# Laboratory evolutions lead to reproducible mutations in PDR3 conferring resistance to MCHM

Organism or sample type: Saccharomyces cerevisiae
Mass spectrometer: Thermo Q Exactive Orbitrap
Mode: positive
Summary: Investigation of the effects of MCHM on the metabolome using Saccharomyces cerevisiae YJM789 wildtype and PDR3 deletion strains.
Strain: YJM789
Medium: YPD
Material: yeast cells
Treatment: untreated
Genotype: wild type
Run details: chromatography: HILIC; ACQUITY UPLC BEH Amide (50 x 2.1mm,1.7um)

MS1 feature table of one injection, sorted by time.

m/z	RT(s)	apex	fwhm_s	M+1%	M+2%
183.102	144	8.7e4	8	-	-
100.076	144	8.5e4	11	-	-
434.196	145	1.2e6	3	42	-
505.731	145	7.7e5	3	44	-
558.253	145	7.4e5	4	-	-
197.092	145	6.9e5	4	-	-
235.671	145	6.8e5	4	33	-
201.148	145	5.3e5	4	-	-
191.626	145	4.0e5	4	-	-
463.178	145	4.0e5	3	-	-
119.523	145	3.2e5	25	-	-
196.017	145	2.7e5	30	-	-
582.823	145	2.1e5	4	-	-
138.495	145	1.7e5	16	-	-
201.991	145	1.6e5	22	-	-
382.245	145	9.6e4	4	-	-
247.140	146	2.1e6	3	-	-
140.011	146	1.8e6	52	-	-
89.507	146	1.2e6	30	-	-
168.082	146	7.3e5	3	-	-
124.074	146	5.9e5	3	-	-
152.071	146	5.3e5	3	-	-
373.281	146	5.0e5	4	-	-
245.125	146	4.9e5	2	-	-
392.185	146	4.8e5	4	-	-
173.202	146	4.4e5	7	-	-
242.666	146	4.0e5	3	-	-
204.137	146	3.1e5	5	-	-
83.065	146	3.0e5	2	-	-
221.994	146	1.9e5	5	-	-
178.991	146	1.9e5	5	-	-
171.993	146	1.7e5	18	-	-
95.084	147	1.7e6	3	-	-
88.076	147	1.7e6	4	-	-
374.689	147	1.4e6	3	39	-
279.128	147	1.2e6	3	-	-
252.133	147	1.2e6	4	-	-
366.214	147	1.2e6	2	-	-
170.093	147	1.2e6	5	-	-
215.655	147	1.0e6	4	-	-
